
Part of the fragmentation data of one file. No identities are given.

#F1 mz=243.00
-----
68.000 100
110.000 96
193.000 15
-----
